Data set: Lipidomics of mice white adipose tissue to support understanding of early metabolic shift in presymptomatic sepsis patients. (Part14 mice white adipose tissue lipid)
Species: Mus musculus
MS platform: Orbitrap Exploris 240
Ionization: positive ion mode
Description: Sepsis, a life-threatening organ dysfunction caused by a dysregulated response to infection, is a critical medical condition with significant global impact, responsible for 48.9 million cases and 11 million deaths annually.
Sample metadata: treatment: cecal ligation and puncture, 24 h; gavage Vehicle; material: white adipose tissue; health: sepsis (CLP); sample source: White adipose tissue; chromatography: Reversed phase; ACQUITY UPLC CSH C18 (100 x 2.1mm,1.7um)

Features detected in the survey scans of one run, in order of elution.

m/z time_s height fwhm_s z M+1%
713.568 800 2.7e6 4 - -
681.585 800 2.3e6 5 - -
790.582 800 1.1e6 8 - -
817.604 800 9.7e5 5 - -
1232.003 800 9.5e5 5 1 81
795.588 800 8.7e5 5 - -
737.648 800 7.8e5 10 - -
643.470 801 6.7e6 6 1 46
605.585 801 1.5e6 4 - -
806.598 801 1.2e6 8 1 67
777.574 801 1.2e6 6 - -
834.117 801 9.4e5 6 - -
766.234 801 8.0e5 6 - -
570.547 801 7.6e5 3 - -
663.496 801 4.5e6 7 1 36
638.656 801 3.0e6 5 1 35
679.471 801 2.1e6 7 - -
676.552 801 1.6e6 20 - -
696.613 801 1.6e6 5 1 43
819.603 801 1.4e6 5 - -
785.582 801 1.1e6 11 - -
565.567 802 4.5e6 5 1 35
908.239 802 2.6e6 4 - -
909.240 802 2.5e6 4 1 79
853.653 802 1.9e6 4 - -
686.571 802 1.6e6 10 - -
700.588 802 1.4e6 5 - -
798.637 802 9.9e5 6 - -
757.611 802 7.0e5 3 - -
851.661 803 6.3e6 3 - -
748.618 803 2.5e6 4 1 46
547.508 803 1.7e6 3 1 55
824.612 803 1.3e6 6 - -
712.499 803 1.1e6 7 - -
1008.747 803 1.0e6 6 - -
1072.234 803 8.9e5 5 1 93
529.498 803 7.4e5 3 - -
846.626 803 7.3e5 6 - -
950.909 803 7.0e5 5 - -
1100.267 803 5.2e6 5 1 97
540.535 803 3.5e6 3 1 29
512.504 803 3.1e6 4 1 35
212.237 803 1.6e6 3 - -
758.223 803 1.2e6 5 1 66
505.402 803 1.2e6 4 - -
1194.314 803 1.2e6 5 - -
1251.284 803 1.1e6 32 1 111
811.603 803 1.1e6 14 - -
848.615 803 1.1e6 5 - -
527.522 803 9.6e5 8 - -
955.865 803 8.6e5 3 - -
670.598 803 7.6e5 3 - -
1086.250 803 7.5e5 4 1 80
803.668 804 7.0e6 4 1 57
727.583 804 3.0e6 7 - -
629.454 804 2.8e6 8 1 47
591.499 804 1.1e6 7 1 40
682.635 804 9.0e5 3 - -
723.496 805 5.8e6 3 1 50
804.594 805 1.6e6 5 1 54
380.288 805 7.9e5 4 - -
730.599 805 6.2e6 4 1 49
924.270 805 2.7e6 3 - -
744.206 805 1.9e6 4 1 72
563.503 805 1.4e6 3 - -
743.597 805 7.2e5 8 - -
675.496 806 5.7e6 3 1 51
627.535 806 4.8e6 4 1 44
649.517 806 2.9e6 4 1 54
691.470 806 2.4e6 4 1 40
580.530 806 1.8e6 4 1 35
926.269 806 1.7e6 3 1 66
479.482 806 1.0e6 3 - -
715.584 806 9.4e5 3 - -
497.493 806 8.1e5 4 - -
790.693 806 7.4e5 20 - -
665.497 806 7.2e5 6 - -
698.571 807 2.6e6 3 1 51
427.284 807 1.9e6 3 - -
712.587 807 1.4e6 5 1 36
693.607 807 9.3e5 3 - -
603.534 807 9.1e5 3 1 50
554.551 807 7.8e5 3 - -
852.649 807 7.5e5 5 - -
526.519 807 2.6e6 8 - -
509.493 807 2.5e6 4 1 28
582.582 807 1.9e6 5 1 47
754.600 807 1.7e6 4 1 54
541.483 807 1.4e6 4 1 35
531.475 807 8.1e5 3 - -
368.425 807 7.9e5 21 - -
686.608 807 7.1e5 3 - -
774.635 808 6.7e6 5 1 45
735.632 808 4.6e6 9 - -
699.496 808 3.5e6 5 1 48
855.697 808 3.2e6 5 1 54
638.608 808 2.4e6 5 1 50
563.465 808 2.2e6 4 1 46
664.625 808 1.7e6 4 1 48
681.580 808 1.6e6 8 - -
562.520 808 1.0e6 4 - -
614.571 808 9.6e5 3 - -
545.492 808 9.2e5 7 - -
660.591 808 8.1e5 3 - -
668.580 808 7.9e5 4 - -
586.541 808 7.2e5 3 1 46
850.271 808 7.2e5 5 - -
657.507 808 5.1e6 3 1 41
558.509 808 3.7e6 5 1 38
587.465 808 2.6e6 4 1 44
673.481 808 2.0e6 3 1 36
365.269 808 1.9e6 4 - -
481.462 808 1.7e6 4 1 36
695.602 808 1.5e6 5 - -
603.439 808 1.1e6 3 - -
722.529 808 8.2e5 6 - -
226.253 808 7.7e5 3 - -
690.603 809 6.6e6 3 1 44
662.572 809 6.0e6 4 1 51
676.588 809 5.4e6 4 1 48
582.510 809 4.9e6 4 1 35
655.470 809 4.6e6 4 1 40
786.308 809 4.2e6 3 1 65
1192.316 809 3.5e6 3 - -
1013.268 809 2.8e6 4 1 81
325.237 809 2.6e6 4 1 26
1190.315 809 2.5e6 4 1 101
1012.267 809 2.4e6 5 - -
1026.283 809 2.1e6 5 1 78
313.274 809 1.9e6 4 - -
495.477 809 1.5e6 6 1 32
624.592 809 8.3e5 4 - -
776.677 810 5.4e6 5 1 53
379.284 810 3.7e6 4 - -
617.514 810 2.0e6 5 1 47
203.179 810 2.0e6 6 - -
696.557 810 2.0e6 6 1 36
967.210 810 1.9e6 4 - -
968.210 810 1.9e6 4 1 88
238.253 810 1.3e6 4 - -
568.530 810 1.2e6 8 1 40
800.651 810 9.8e5 5 1 54
1176.288 810 7.6e5 4 - -
614.536 810 7.6e5 5 - -
750.558 810 7.3e5 18 - -
540.535 810 3.9e6 4 1 42
788.676 810 2.7e6 5 - -
596.597 810 2.2e6 3 - -
824.654 810 1.4e6 6 1 47
1326.045 810 1.2e6 3 1 110
812.698 810 1.0e6 4 - -
1413.062 810 9.8e5 3 - -
771.508 810 8.5e5 3 - -
1118.223 810 7.8e5 5 1 90
854.663 810 7.5e5 12 - -
636.593 811 5.7e6 4 1 45
745.609 811 5.6e6 4 - -
523.509 811 5.6e6 4 1 39
618.546 811 4.9e6 4 1 55
618.582 811 3.5e6 4 1 53
361.274 811 2.4e6 4 - -
449.363 811 2.3e6 4 1 38
548.504 811 2.0e6 7 1 37
1195.222 811 2.0e6 20 1 103
240.269 811 1.8e6 5 - -
610.575 811 1.8e6 5 1 49
592.567 811 1.6e6 4 1 36
401.269 811 1.4e6 4 - -
817.652 811 1.2e6 3 1 77
1058.255 811 1.2e6 5 - -
998.289 811 9.0e5 5 - -
601.519 811 8.7e5 4 - -
777.526 811 8.0e5 3 - -
227.452 811 7.7e5 4 - -
810.697 811 7.1e5 3 - -
980.332 811 7.0e5 4 - -
1370.070 812 1.7e6 4 1 104
817.193 812 1.6e6 4 1 77
862.289 812 1.3e6 3 1 72
1420.086 812 1.1e6 3 - -
999.289 812 9.4e5 5 1 79
1285.273 812 7.2e5 3 - -
684.526 812 4.1e6 3 1 28
686.571 812 1.8e6 6 - -
726.572 812 1.7e6 6 - -
1194.221 812 1.6e6 21 - -
736.603 812 1.5e6 5 1 57
351.253 812 1.4e6 4 - -
981.333 812 8.4e5 3 1 74
953.300 812 8.2e5 3 - -
554.515 812 8.1e5 3 - -
743.559 813 2.9e6 3 1 41
779.695 813 2.7e6 5 - -
257.211 813 1.2e6 3 - -
752.556 813 1.2e6 5 - -
656.561 813 1.0e6 3 - -
630.546 813 9.4e5 3 - -
1059.257 813 9.1e5 5 1 100
387.290 813 9.0e5 3 - -
989.237 814 4.8e6 3 1 31
